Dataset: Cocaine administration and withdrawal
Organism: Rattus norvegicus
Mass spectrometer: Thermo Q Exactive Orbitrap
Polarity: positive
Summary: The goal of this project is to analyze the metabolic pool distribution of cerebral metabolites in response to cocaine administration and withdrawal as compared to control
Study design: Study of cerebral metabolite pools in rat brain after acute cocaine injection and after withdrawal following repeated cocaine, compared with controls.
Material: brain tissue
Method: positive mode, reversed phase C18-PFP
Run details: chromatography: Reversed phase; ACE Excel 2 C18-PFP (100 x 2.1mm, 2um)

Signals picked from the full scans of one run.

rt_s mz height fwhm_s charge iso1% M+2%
207 602.8 1.1e5 3 - - -
207 603.8 9.0e4 3 - - -
207 313.0 6.9e4 3 - - -
207 605.8 6.6e4 3 - - -
207 758.8 5.2e4 3 1 47 -
207 580.0 4.6e4 3 - - -
207 271.1 4.5e4 3 - - -
207 826.9 4.5e4 3 - - -
207 959.7 4.2e4 4 - - -
207 635.1 4.2e4 3 1 54 -
207 746.6 3.9e4 2 - - -
207 734.0 3.9e4 3 - - -
207 803.6 3.8e4 3 - - -
207 417.2 3.1e4 4 - - -
207 396.4 3.0e4 4 - - -
207 882.2 2.9e4 5 - - -
208 270.0 1.1e5 3 - - -
208 449.8 1.0e5 3 - - -
208 382.2 9.4e4 3 - - -
208 448.0 8.6e4 4 - - -
208 311.9 7.5e4 4 - - -
208 202.2 7.4e4 4 - - -
208 606.9 7.2e4 3 - - -
208 298.0 6.8e4 4 - - -
208 314.2 6.6e4 4 - - -
208 423.2 6.4e4 3 - - -
208 331.0 5.7e4 5 - - -
208 579.1 5.4e4 3 - - -
208 607.8 5.2e4 4 1 44 -
208 425.2 5.2e4 4 - - -
208 902.2 5.1e4 3 - - -
208 358.4 4.8e4 3 - - -
208 415.2 4.3e4 3 - - -
208 704.3 4.2e4 5 1 46 -
208 436.9 4.2e4 3 - - -
208 691.5 3.7e4 4 - - -
208 332.0 3.7e4 3 - - -
208 601.9 3.6e4 3 - - -
208 241.1 3.6e4 3 - - -
208 709.1 3.4e4 3 - - -
208 684.5 3.4e4 3 - - -
208 683.5 3.3e4 3 - - -
208 731.1 3.3e4 2 - - -
208 443.9 3.0e4 4 - - -
208 773.7 3.0e4 3 - - -
208 742.1 2.9e4 5 - - -
208 822.1 2.9e4 5 - - -
208 628.2 2.7e4 4 - - -
208 445.9 1.2e5 4 - - -
208 136.2 9.4e4 3 - - -
208 376.5 9.1e4 3 - - -
208 179.3 8.6e4 4 - - -
208 134.3 8.0e4 3 - - -
208 604.9 7.5e4 3 - - -
208 359.2 7.4e4 3 - - -
208 632.3 5.9e4 3 1 43 -
208 777.0 5.4e4 4 1 51 -
208 785.1 5.3e4 3 - - -
208 919.9 4.6e4 3 - - -
208 736.3 4.4e4 2 - - -
208 875.5 4.3e4 3 - - -
208 919.1 4.1e4 4 - - -
208 775.5 3.6e4 4 - - -
208 318.2 3.6e4 3 - - -
208 744.9 3.1e4 3 - - -
208 745.8 2.8e4 3 - - -
208 250.1 8.9e4 2 - - -
208 708.5 8.0e4 4 - - -
208 593.0 6.0e4 4 - - -
208 255.1 5.9e4 2 - - -
208 776.4 3.8e4 3 - - -
208 240.1 3.7e4 3 - - -
208 215.1 3.5e4 10 - - -
208 770.6 3.4e4 5 - - -
208 434.8 3.0e4 2 - - -
208 467.6 3.0e4 2 - - -
209 238.1 1.0e5 2 - - -
209 445.0 5.6e4 4 - - -
209 289.1 4.6e4 5 - - -
209 330.0 4.4e4 7 - - -
209 690.9 3.8e4 4 - - -
209 610.8 3.3e4 3 - - -
209 299.0 3.2e4 9 - - -
209 320.4 3.1e4 5 - - -
209 297.1 2.9e4 5 - - -
209 609.8 2.8e4 5 - - -
209 214.0 8.7e4 3 - - -
209 588.6 7.7e4 2 - - -
209 117.2 5.0e4 4 - - -
209 140.2 3.1e4 3 - - -
209 143.2 3.0e4 48 - - -
210 923.9 3.0e4 2 - - -
210 260.1 4.5e4 3 - - -
210 218.0 5.7e4 5 - - -
210 896.1 3.7e4 4 - - -
210 859.3 3.5e4 3 1 80 -
211 186.1 1.1e5 13 - - -
211 357.9 6.9e4 3 - - -
211 630.8 3.4e4 3 - - -
211 776.4 3.2e4 3 - - -
211 696.3 9.5e4 2 - - -
211 348.8 8.7e4 2 1 25 -
211 390.3 7.3e4 3 - - -
211 895.6 5.6e4 2 1 51 -
211 359.7 5.1e4 3 - - -
211 340.3 4.7e4 1 - - -
211 824.4 4.1e4 4 1 53 -
211 686.2 4.0e4 3 - - -
211 391.2 3.2e4 2 - - -
212 824.3 4.3e4 8 1 50 -
212 902.5 3.2e4 3 1 77 -
212 687.5 2.9e4 4 - - -
212 416.4 5.4e4 2 - - -
212 399.3 4.6e4 2 - - -
212 208.1 4.3e4 5 - - -
212 963.3 2.8e4 2 - - -
213 287.2 3.0e4 2 - - -
213 814.0 3.0e4 4 1 56 -
213 209.1 3.8e4 8 - - -
213 343.2 9.4e4 2 - - -
213 224.1 4.3e4 9 - - -
213 344.2 3.6e4 3 - - -
213 970.9 3.2e4 2 - - -
213 847.2 2.8e4 3 - - -
214 204.2 1.2e5 3 - - -
214 306.2 5.4e4 2 1 26 24
214 970.3 4.7e4 6 - - -
214 221.0 3.7e4 3 - - -
214 346.3 2.8e4 3 - - -
215 304.2 3.6e4 5 - - -
215 372.2 3.5e4 3 - - -
215 688.2 2.8e4 4 - - -
215 853.1 9.9e4 3 1 40 -
215 828.9 8.7e4 3 - - -
215 379.9 7.7e4 3 - - -
215 688.5 4.9e4 4 - - -
215 824.9 3.7e4 3 - - -
215 868.9 3.3e4 2 1 51 -
215 206.9 3.1e4 8 - - -
215 874.0 2.9e4 4 - - -
215 92.4 2.9e4 6 - - -
215 921.0 9.2e4 4 - - -
215 370.9 8.6e4 2 - - -
215 740.4 6.7e4 2 - - -
215 381.8 6.1e4 2 - - -
215 829.5 5.7e4 2 - - -
215 362.3 5.3e4 2 - - -
215 823.9 3.4e4 5 - - -
215 869.3 3.2e4 5 1 61 -
216 145.2 1.1e5 66 - - -
216 921.6 8.5e4 3 - - -
216 745.5 6.9e4 3 1 38 -
216 162.1 4.6e4 12 - - -
216 377.2 3.9e4 3 - - -
216 891.5 3.5e4 4 - - -
216 438.3 3.4e4 2 1 30 -
216 951.5 3.3e4 3 - - -
217 817.6 4.7e4 3 1 40 -
217 273.2 4.6e4 4 - - -
217 892.1 4.2e4 5 1 56 -
217 641.4 3.4e4 2 - - -
217 89.3 3.3e4 13 - - -
217 938.4 3.1e4 4 - - -
217 251.2 2.8e4 10 - - -
217 905.5 2.7e4 5 - - -
217 352.2 5.6e4 3 1 30 -
217 518.3 3.8e4 3 1 32 -
217 268.0 3.3e4 5 - - -
217 704.8 2.8e4 2 - - -
217 635.4 2.8e4 3 - - -
217 854.9 2.8e4 5 1 43 -
217 158.1 2.7e4 6 - - -
218 352.3 5.3e4 4 1 32 -
218 235.2 4.4e4 2 - - -
218 704.2 4.0e4 4 - - -
218 345.2 3.9e4 2 - - -
218 953.2 3.5e4 5 - - -
218 121.2 3.1e4 9 - - -
218 141.2 3.0e4 5 - - -
219 392.7 8.1e4 2 - - -
219 902.0 7.7e4 4 - - -
219 220.1 7.1e4 3 - - -
219 834.8 6.1e4 3 - - -
219 460.4 5.0e4 3 - - -
219 784.4 4.9e4 2 1 42 -
219 403.8 4.8e4 2 - - -
219 384.2 4.2e4 5 - - -
220 682.4 4.4e4 2 - - -
220 909.5 3.3e4 5 1 54 -
220 901.6 9.8e4 3 1 34 -
220 313.9 4.1e4 4 - - -
221 312.8 8.1e4 4 - - -
221 402.7 6.0e4 3 - - -
221 852.1 4.8e4 2 - - -
221 408.1 3.8e4 3 - - -
221 290.0 3.1e4 4 - - -
221 328.3 3.1e4 2 - - -
221 429.9 1.0e5 2 - - -
221 430.9 8.4e4 2 - - -
221 396.1 6.1e4 2 - - -
221 476.8 5.5e4 2 - - -
221 432.0 5.2e4 2 - - -
221 363.2 4.8e4 3 - - -
221 315.5 4.6e4 3 - - -
221 410.0 3.7e4 2 - - -
221 411.0 3.6e4 2 - - -
221 557.7 3.2e4 3 - - -
221 364.2 2.9e4 3 1 35 -
221 387.3 2.8e4 3 - - -
221 881.3 2.8e4 3 - - -
222 415.4 8.2e4 2 - - -
222 407.1 7.9e4 2 - - -
222 400.9 7.5e4 2 - - -
222 402.0 7.2e4 5 - - -
222 359.2 6.8e4 3 - - -
222 409.0 6.5e4 2 - - -
222 400.0 6.0e4 2 - - -
222 321.0 5.6e4 2 - - -
222 429.3 5.1e4 3 - - -
222 393.1 4.8e4 2 - - -
222 190.0 4.5e4 4 - - -
222 555.7 3.6e4 2 - - -
222 558.7 3.4e4 2 1 49 -
222 556.7 2.8e4 2 - - -
222 373.1 2.8e4 5 - - -
222 360.2 5.2e4 4 - - -
222 312.1 5.0e4 3 - - -
222 793.9 4.7e4 5 1 66 -
222 317.3 3.6e4 2 - - -
222 321.9 2.9e4 3 - - -
222 282.1 2.9e4 3 - - -
222 414.7 9.3e4 2 - - -
222 425.9 5.7e4 3 - - -
222 361.2 5.2e4 4 - - -
222 406.2 4.5e4 3 - - -
222 345.2 4.3e4 3 - - -
222 828.3 4.3e4 2 - - -
222 346.3 3.4e4 4 - - -
222 465.3 3.0e4 4 - - -
223 378.0 9.3e4 2 1 39 -
223 377.1 6.7e4 3 - - -
223 376.1 5.4e4 4 - - -
223 276.2 3.7e4 3 - - -
223 103.2 5.1e4 87 - - -
223 954.9 3.9e4 4 - - -
224 185.2 1.1e5 4 - - -
224 562.4 4.7e4 3 - - -
224 871.6 5.4e4 3 1 55 -
224 880.7 4.8e4 2 1 67 -
224 934.4 4.5e4 1 - - -
224 375.2 4.3e4 2 - - -
224 250.1 3.7e4 2 - - -
224 874.2 8.7e4 3 1 36 16
224 194.1 7.0e4 5 - - -
225 710.5 7.3e4 3 - - -
225 584.5 6.9e4 3 1 21 28
225 115.2 3.4e4 67 - - -
225 295.1 3.3e4 3 - - -
225 904.4 2.9e4 3 - - -
225 504.4 4.2e4 3 1 36 -
225 903.8 4.1e4 4 - - -
225 314.2 2.9e4 3 - - -
226 436.9 1.2e5 1 - - -
226 438.2 5.3e4 3 - - -
226 428.3 4.7e4 3 - - -
226 912.3 3.1e4 4 - - -
226 897.2 1.2e5 3 - - -
226 883.6 9.3e4 2 1 52 -
226 889.7 7.2e4 4 - - -
226 893.7 4.2e4 4 - - -
226 887.7 4.2e4 4 - - -
226 213.1 4.1e4 3 - - -
226 888.7 3.8e4 5 - - -
226 929.2 2.8e4 10 - - -
227 899.8 1.1e5 2 1 32 -
227 898.6 7.6e4 4 - - -
227 897.7 7.6e4 3 - - -
227 896.7 7.4e4 4 - - -
227 894.6 5.4e4 2 1 56 -
227 905.4 3.6e4 4 - - -
227 889.3 2.8e4 13 1 75 -
227 883.3 6.9e4 2 1 70 -
227 230.1 6.3e4 4 - - -
227 340.3 5.3e4 2 - - -
227 272.1 3.9e4 4 - - -
227 271.3 3.4e4 4 - - -
227 878.8 3.3e4 3 1 74 -
227 165.1 8.0e4 4 - - -
227 193.2 5.5e4 4 - - -
227 606.5 5.3e4 4 1 38 -
227 908.0 3.7e4 3 1 80 -
228 930.2 4.9e4 4 1 56 -
228 911.4 4.2e4 2 - - -
228 862.8 3.7e4 4 - - -
228 756.1 2.8e4 3 - - -
228 875.7 7.4e4 2 1 32 -
228 871.9 6.5e4 2 - - -
228 228.1 6.3e4 3 - - -
228 863.0 3.5e4 5 - - -
228 744.3 3.2e4 3 - - -
228 460.2 3.1e4 2 - - -
229 872.3 8.8e4 3 - - -
229 874.8 4.8e4 2 - - -
229 929.7 4.7e4 3 - - -
229 450.4 3.3e4 3 - - -
229 857.5 8.9e4 3 1 69 -
229 458.9 7.1e4 2 - - -
229 864.1 5.2e4 3 1 68 -
229 469.8 5.1e4 2 - - -
229 351.1 3.4e4 3 - - -
229 868.6 3.4e4 3 - - -
229 316.2 3.3e4 4 - - -
229 823.4 3.0e4 2 - - -
229 964.0 2.8e4 3 - - -
229 779.7 9.2e4 2 - - -
229 317.3 6.9e4 4 - - -
229 952.7 6.1e4 3 - - -
229 206.1 6.0e4 3 - - -
230 333.2 8.0e4 3 - - -
230 714.7 7.5e4 2 1 19 -
230 725.0 5.5e4 3 - - -
230 659.9 4.3e4 2 1 45 -
230 189.1 3.9e4 3 - - -
230 157.2 3.8e4 6 - - -
230 877.8 3.1e4 2 - - -
230 735.5 2.9e4 2 - - -
230 548.3 3.0e4 3 - - -
230 985.1 2.8e4 3 - - -
231 334.2 7.9e4 3 - - -
231 352.1 6.6e4 3 - - -
231 628.3 6.4e4 3 - - -
231 325.3 6.1e4 3 1 28 -
231 922.1 4.1e4 5 1 41 -
231 412.2 3.2e4 3 - - -
231 416.1 3.0e4 2 1 43 -
231 799.4 2.9e4 3 - - -
231 386.2 2.8e4 6 - - -
231 625.0 1.1e5 2 - - -
231 626.0 9.7e4 2 - - -
231 401.1 7.5e4 3 - - -
231 620.0 7.1e4 2 - - -
231 627.0 6.6e4 2 - - -
231 402.1 6.5e4 3 - - -
231 620.9 6.4e4 2 1 47 -
231 405.2 4.5e4 2 - - -
231 635.1 4.5e4 3 - - -
231 482.1 4.4e4 2 - - -
231 629.2 4.3e4 3 - - -
231 925.3 4.1e4 3 - - -
231 403.2 4.0e4 3 - - -
231 631.5 3.7e4 2 - - -
231 630.3 3.2e4 3 - - -
231 799.8 3.0e4 4 - - -
231 324.3 1.1e5 3 - - -
231 472.1 5.9e4 2 1 50 -
231 404.1 5.6e4 3 - - -
231 656.1 5.2e4 3 - - -
231 657.1 4.2e4 5 1 62 -
231 497.3 4.0e4 3 - - -
231 410.2 3.6e4 3 - - -
231 400.2 3.3e4 2 - - -
231 387.2 3.3e4 3 - - -
231 414.2 3.1e4 2 - - -
231 406.2 3.1e4 3 - - -
231 391.1 3.1e4 4 - - -
231 482.9 3.0e4 2 - - -
231 921.6 2.9e4 3 1 71 -
231 413.2 2.9e4 3 - - -
231 496.2 2.8e4 8 - - -
231 323.2 2.8e4 2 - - -
232 95.5 1.1e5 5 - - -
232 480.8 8.0e4 2 - - -
232 491.8 5.6e4 2 - - -
232 981.9 4.4e4 1 - - -
232 735.1 3.6e4 2 - - -
232 330.0 2.8e4 5 - - -
232 650.5 4.7e4 6 1 40 -
232 222.1 3.9e4 3 - - -
233 335.2 3.8e4 5 - - -
233 190.2 3.5e4 4 - - -
233 148.1 2.8e4 17 - - -
233 164.1 7.5e4 8 - - -
233 195.2 9.9e4 8 - - -
233 846.0 6.5e4 4 - - -
233 838.8 4.2e4 5 1 57 -
233 832.8 3.3e4 2 1 78 -
234 972.9 7.3e4 5 - - -
234 847.3 6.8e4 5 1 67 -
234 846.5 6.1e4 4 - - -
234 129.2 5.9e4 6 - - -
234 845.3 4.6e4 4 - - -
234 224.1 4.3e4 3 - - -
234 838.1 3.8e4 4 - - -
234 502.9 9.5e4 2 - - -
234 159.2 5.0e4 3 - - -
234 513.8 4.8e4 2 - - -
234 847.8 4.6e4 3 - - -
234 672.6 4.4e4 3 - - -
234 842.3 4.2e4 3 - - -
234 494.3 3.9e4 2 1 36 -
